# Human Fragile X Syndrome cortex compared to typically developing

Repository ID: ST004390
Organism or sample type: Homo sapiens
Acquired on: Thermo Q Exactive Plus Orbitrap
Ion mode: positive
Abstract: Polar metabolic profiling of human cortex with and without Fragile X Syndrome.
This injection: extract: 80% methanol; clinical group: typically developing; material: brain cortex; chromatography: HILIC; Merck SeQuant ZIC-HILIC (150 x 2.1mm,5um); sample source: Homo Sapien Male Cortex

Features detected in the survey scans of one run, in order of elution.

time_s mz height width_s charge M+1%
621 212.091 1.3e5 13 - -
621 771.877 1.2e5 14 - -
621 225.016 1.0e5 13 - -
621 142.123 6.3e4 50 - -
622 429.090 2.6e5 20 - -
622 287.087 2.3e5 17 - -
622 127.039 1.9e5 22 - -
622 664.673 1.7e5 15 - -
622 243.026 1.4e5 22 - -
622 780.442 1.2e5 16 - -
622 827.920 1.1e5 12 - -
622 269.077 1.0e5 19 - -
622 207.005 9.5e4 13 - -
622 161.980 9.1e4 52 - -
622 187.000 6.8e4 17 - -
623 277.103 5.4e5 25 - -
623 242.642 3.0e5 22 - -
623 158.045 1.7e5 20 - -
623 143.154 7.4e4 41 - -
623 144.048 7.0e4 23 - -
623 89.071 7.0e4 67 - -
625 130.086 1.1e5 39 - -
626 374.155 9.3e4 19 - -
626 83.050 5.1e4 7 - -
628 766.543 1.4e5 6 - -
629 712.006 1.2e5 15 - -
629 300.192 7.0e4 26 - -
629 178.035 6.8e4 67 - -
631 298.187 2.0e5 19 - -
631 159.100 8.0e4 66 - -
631 112.095 6.7e4 70 - -
631 179.126 6.7e4 66 - -
631 116.062 5.6e4 57 - -
631 203.160 5.6e4 6 - -
632 933.829 1.6e5 16 - -
632 172.108 1.0e5 16 - -
632 291.082 7.5e4 15 - -
632 692.046 7.0e4 19 - -
632 313.064 6.8e4 9 - -
634 304.161 1.1e5 17 - -
634 164.067 4.7e4 10 - -
635 188.176 3.2e5 49 - -
635 142.948 1.6e5 50 - -
635 933.942 1.3e5 25 - -
635 158.129 9.5e4 15 - -
635 152.071 8.7e4 70 - -
635 276.155 8.6e4 15 - -
635 120.102 8.0e4 76 - -
635 134.118 7.7e4 37 - -
635 131.162 7.5e4 61 - -
635 262.092 7.2e4 13 - -
635 159.157 7.0e4 64 - -
635 215.102 7.0e4 10 - -
635 247.140 6.4e4 10 - -
635 156.138 6.4e4 20 - -
635 124.076 6.2e4 13 - -
635 93.045 5.8e4 35 - -
635 334.124 5.8e4 12 - -
635 139.050 5.7e4 23 - -
635 140.011 5.6e4 51 - -
637 185.111 6.4e5 10 - -
637 283.019 3.1e5 32 - -
637 988.760 9.4e4 12 - -
637 147.065 7.6e4 64 - -
637 284.961 7.5e4 73 - -
637 147.113 6.5e4 15 - -
637 125.107 6.2e4 35 - -
637 159.075 5.2e4 12 - -
637 86.006 4.6e4 13 - -
638 324.217 8.5e4 73 - -
638 169.097 5.1e4 55 - -
639 204.147 1.3e5 22 - -
639 710.506 6.6e4 22 - -
639 219.174 3.9e4 13 - -
641 305.001 9.3e4 22 - -
641 111.075 5.8e4 41 - -
641 260.197 5.3e4 15 - -
641 150.058 5.3e4 48 - -
641 297.242 3.7e4 9 - -
642 251.200 4.1e4 19 - -
644 934.054 9.9e4 10 - -
644 123.081 4.9e4 39 - -
644 260.020 4.2e4 9 - -
645 635.142 7.0e4 16 - -
645 122.089 5.5e4 12 - -
647 146.165 4.6e5 38 - -
647 613.159 3.4e5 19 1 27
647 164.930 6.6e4 35 - -
647 714.475 6.6e4 9 - -
647 828.089 5.0e4 18 - -
647 113.071 4.2e4 32 - -
648 76.076 2.5e5 28 - -
648 307.083 2.5e5 16 2 26
648 271.143 1.2e5 38 - -
648 755.050 8.8e4 37 - -
648 175.119 6.6e4 36 - -
650 259.092 2.5e5 19 - -
650 238.038 2.2e5 18 - -
650 692.214 1.2e5 16 - -
650 659.902 9.0e4 13 - -
650 241.155 6.6e4 66 - -
651 285.069 2.5e5 16 - -
651 664.739 7.3e4 9 - -
651 428.275 7.1e4 70 - -
651 278.106 5.3e4 10 - -
653 203.223 4.2e5 35 1 14
653 129.139 1.8e5 35 - -
653 714.642 1.3e5 7 - -
653 250.051 1.2e5 31 - -
653 779.609 9.0e4 44 - -
653 299.085 8.6e4 13 - -
653 301.043 8.4e4 18 - -
653 111.056 6.2e4 61 - -
654 245.077 9.9e4 19 - -
654 110.060 5.1e4 32 - -
656 193.134 6.0e4 48 - -
656 149.060 4.0e4 23 - -
657 188.116 9.0e4 16 - -
657 220.925 8.2e4 38 - -
657 201.973 5.7e4 23 - -
657 256.263 5.1e4 56 - -
657 81.045 4.9e4 35 - -
657 114.055 4.5e4 32 - -
657 259.021 4.4e4 9 - -
657 156.138 4.1e4 7 - -
658 755.141 8.2e4 44 - -
658 218.150 7.6e4 18 - -
658 174.076 6.3e4 25 - -
658 287.028 4.9e4 6 - -
658 101.116 4.0e4 23 - -
660 249.072 4.6e5 18 - -
660 932.939 1.4e5 7 2 88
660 754.960 1.1e5 38 - -
660 754.870 8.1e4 22 - -
660 714.976 5.4e4 10 - -
660 103.087 3.9e4 9 - -
661 987.937 1.3e5 19 - -
661 417.377 1.0e5 82 - -
661 219.170 6.9e4 15 - -
661 143.118 4.7e4 22 - -
663 884.630 2.0e5 35 - -
663 271.053 1.9e5 18 - -
663 933.497 1.4e5 29 - -
663 987.700 1.1e5 18 - -
663 139.050 5.0e4 12 - -
663 81.070 4.1e4 12 - -
664 444.031 5.2e5 25 1 14
664 988.467 3.1e5 15 - -
664 659.901 1.4e5 6 - -
664 466.014 1.0e5 19 - -
664 339.264 8.2e4 47 - -
664 883.682 6.3e4 13 - -
664 157.134 5.6e4 58 - -
664 755.233 5.4e4 35 - -
664 183.075 4.5e4 10 - -
664 258.110 4.1e4 19 - -
666 988.821 4.6e5 13 - -
666 933.720 3.6e5 26 - -
666 933.553 2.4e5 26 2 68
666 884.841 2.1e5 9 - -
666 884.473 1.8e5 7 - -
666 659.748 7.6e4 13 - -
666 277.118 7.0e4 28 - -
666 705.306 7.0e4 12 - -
666 129.066 6.0e4 32 - -
666 142.086 5.1e4 55 - -
666 140.126 4.3e4 16 - -
667 988.703 4.2e5 19 - -
667 933.608 3.5e5 20 - -
667 988.762 3.2e5 18 - -
667 884.525 3.0e5 6 - -
667 988.938 2.4e5 18 - -
667 884.683 2.2e5 16 - -
667 988.350 1.8e5 28 - -
667 989.116 1.2e5 16 - -
667 213.095 9.5e4 39 - -
667 295.059 9.2e4 16 - -
667 152.057 8.3e4 37 - -
667 883.944 8.0e4 15 - -
667 839.502 5.5e4 9 - -
667 83.050 4.5e4 29 - -
667 105.070 3.9e4 23 - -
669 988.997 1.6e5 15 - -
669 934.164 1.4e5 25 - -
669 883.736 1.2e5 13 - -
669 840.399 1.1e5 13 - -
669 932.884 1.1e5 15 - -
669 989.057 7.3e4 9 - -
669 120.066 6.0e4 61 - -
670 988.408 2.6e5 16 - -
670 884.788 2.0e5 18 - -
670 884.946 1.8e5 7 - -
670 934.110 1.5e5 9 - -
670 840.450 1.3e5 16 - -
670 988.290 1.2e5 13 - -
670 840.549 1.0e5 18 - -
670 183.186 8.1e4 60 - -
670 373.322 6.4e4 72 - -
670 805.760 5.4e4 6 - -
670 125.108 4.2e4 13 - -
672 933.664 3.5e5 28 - -
672 933.887 3.4e5 34 - -
672 933.942 3.3e5 23 - -
672 988.879 2.2e5 15 - -
672 884.736 2.2e5 28 - -
672 840.500 1.3e5 29 - -
672 932.773 1.0e5 16 - -
672 885.051 8.3e4 28 - -
672 133.105 6.0e4 42 - -
672 113.060 4.8e4 35 - -
673 202.997 1.7e5 22 - -
673 627.201 1.5e5 18 - -
673 142.939 1.5e5 22 - -
673 215.016 7.5e4 18 - -
673 933.108 7.3e4 13 - -
673 198.944 5.5e4 25 - -
673 86.006 4.1e4 26 - -
675 884.578 2.3e5 34 - -
675 884.893 1.4e5 29 - -
675 987.466 1.4e5 9 - -
675 840.700 1.2e5 15 - -
675 164.128 8.7e4 64 - -
675 986.113 8.5e4 10 - -
675 199.170 5.0e4 42 - -
676 988.643 4.5e5 22 - -
676 988.585 3.9e5 29 - -
676 164.921 9.9e4 23 - -
676 934.219 5.8e4 13 - -
676 232.170 4.7e4 25 - -
676 253.216 4.6e4 13 - -
677 933.775 4.4e5 20 - -
677 988.526 3.9e5 22 - -
677 840.600 1.1e5 25 - -
677 316.284 6.4e4 70 - -
677 286.238 5.8e4 61 - -
677 161.096 5.4e4 45 - -
677 164.067 5.0e4 12 - -
679 933.831 3.9e5 23 - -
680 714.975 1.6e5 19 - -
680 606.085 1.3e5 15 - -
680 705.391 9.5e4 10 - -
680 136.084 5.0e4 56 - -
680 146.081 4.9e4 23 - -
682 705.307 1.1e5 10 - -
682 271.143 8.1e4 15 - -
682 179.991 6.3e4 48 - -
682 682.540 6.3e4 9 - -
682 661.128 4.0e4 16 - -
683 933.442 1.0e5 10 - -
683 109.102 5.6e4 48 - -
683 156.102 5.0e4 57 - -
685 933.997 2.1e5 7 - -
685 112.087 2.0e5 35 - -
685 659.825 1.7e5 13 - -
686 714.559 1.8e5 12 2 58
688 220.925 7.8e4 16 - -
689 144.982 6.2e5 6 - -
689 215.154 5.3e5 6 - -
689 279.093 2.5e5 7 - -
689 156.158 1.0e5 28 - -
691 191.139 3.8e5 16 - -
692 670.865 3.0e5 17 - -
692 735.592 2.7e5 9 - -
692 735.689 2.5e5 17 - -
692 716.032 1.7e5 15 - -
692 218.150 1.2e5 19 - -
692 814.263 1.2e5 6 - -
692 765.171 1.0e5 9 - -
694 70.066 4.2e5 26 - -
694 712.543 2.3e5 13 - -
694 760.012 2.2e5 20 - -
694 177.087 1.4e5 16 - -
694 155.079 1.3e5 19 - -
694 83.015 6.9e4 76 - -
695 670.835 4.7e5 10 - -
695 651.640 4.3e5 10 - -
695 735.528 4.1e5 10 - -
695 690.982 3.3e5 9 - -
695 691.164 2.8e5 17 - -
695 814.228 2.5e5 10 - -
695 786.115 2.4e5 16 - -
695 735.462 2.2e5 13 - -
695 814.333 1.8e5 15 - -
695 651.526 1.7e5 13 - -
695 759.945 1.7e5 7 - -
695 712.073 1.6e5 15 - -
695 691.343 1.3e5 16 - -
695 779.699 1.0e5 17 - -
695 177.061 9.4e4 12 - -
696 670.776 3.9e5 7 - -
696 690.951 3.1e5 13 3 117
696 760.177 3.1e5 7 - -
696 760.112 2.9e5 17 - -
696 633.511 2.5e5 10 - -
696 786.322 2.4e5 16 - -
696 786.149 2.3e5 7 - -
696 633.594 2.3e5 13 - -
696 660.055 1.9e5 19 - -
696 691.315 1.7e5 22 - -
696 739.931 1.7e5 10 - -
696 693.496 1.1e5 19 - -
698 691.103 4.0e5 15 - -
698 651.669 3.3e5 10 - -
698 691.012 2.5e5 22 - -
698 712.825 2.1e5 15 - -
698 786.185 1.9e5 15 - -
698 651.095 1.9e5 15 - -
698 651.581 1.9e5 12 - -
698 735.786 1.3e5 16 - -
698 735.045 1.0e5 13 - -
699 691.194 6.1e5 9 - -
699 712.669 4.4e5 16 - -
699 760.078 4.0e5 12 - -
699 735.560 3.8e5 10 - -
699 760.211 3.3e5 10 - -
699 670.718 3.3e5 7 - -
699 691.253 3.2e5 12 - -
699 651.726 2.9e5 16 - -
699 786.289 2.8e5 15 - -
699 759.979 2.7e5 12 - -
699 844.568 2.4e5 10 - -
699 670.955 2.3e5 16 - -
699 991.098 2.0e5 10 - -
699 950.013 2.0e5 12 - -
699 912.010 1.7e5 10 - -
699 949.929 1.4e5 10 - -
699 991.142 1.1e5 9 - -
699 155.129 1.0e5 36 - -
699 652.880 7.9e4 10 - -
701 670.924 5.6e5 7 - -
701 735.658 4.1e5 15 - -
701 712.731 3.9e5 16 - -
701 670.806 3.7e5 19 - -
701 735.625 3.6e5 16 - -
701 670.894 3.4e5 12 - -
701 735.753 2.5e5 20 - -
701 651.697 2.3e5 22 - -
701 876.818 2.3e5 9 - -
701 633.651 2.2e5 15 - -
701 786.357 2.2e5 13 - -
701 693.590 2.2e5 10 - -
701 786.217 2.2e5 23 - -
701 651.896 1.9e5 12 - -
701 735.495 1.5e5 25 - -
701 716.065 1.4e5 16 - -
701 691.768 1.3e5 12 - -
701 633.567 1.2e5 19 - -
702 670.747 4.5e5 15 - -
702 691.042 3.7e5 16 - -
702 712.763 3.2e5 10 - -
702 760.146 3.0e5 15 - -
702 712.855 2.8e5 16 - -
702 712.793 2.5e5 17 - -
702 814.405 2.1e5 17 - -
702 712.699 2.1e5 17 - -
702 715.198 1.8e5 13 - -
704 712.637 3.6e5 23 - -
704 651.611 3.1e5 7 - -
704 844.457 2.1e5 20 - -
704 786.394 2.0e5 15 - -
704 911.932 1.4e5 9 - -
704 693.556 1.4e5 10 - -
704 616.551 1.1e5 12 - -
704 691.953 8.8e4 6 - -
705 670.688 2.6e5 16 - -
705 673.128 1.8e5 15 - -
705 712.199 1.1e5 10 - -
705 654.071 8.1e4 15 - -
705 406.146 6.1e4 9 - -
707 735.722 2.5e5 13 - -
707 633.705 1.2e5 20 - -
707 220.925 9.0e4 45 - -
708 713.386 1.2e5 9 - -
708 164.930 1.1e5 61 - -
708 715.231 1.1e5 13 - -
708 144.928 7.2e4 37 - -
710 712.011 1.3e5 10 - -
710 738.107 1.1e5 16 - -
710 188.176 6.9e4 42 - -
712 714.726 3.0e5 67 - -
712 779.609 1.4e5 28 - -
712 933.887 1.3e5 16 - -
714 659.825 2.5e5 20 - -
714 651.129 9.9e4 38 - -
714 735.560 7.4e4 31 - -
715 933.663 1.5e5 13 - -
715 988.526 1.0e5 13 - -
717 612.766 1.3e5 31 - -
717 660.133 1.0e5 20 - -
717 612.909 8.9e4 18 - -
718 691.224 1.3e5 10 - -
718 109.102 6.9e4 35 - -
718 428.275 6.4e4 42 - -
718 76.076 6.1e4 37 - -
720 884.786 1.1e5 6 - -
721 714.559 2.7e5 29 - -
721 650.818 7.4e4 9 - -
723 250.038 2.8e5 20 - -
723 714.476 1.7e5 28 - -
723 769.241 1.3e5 55 - -
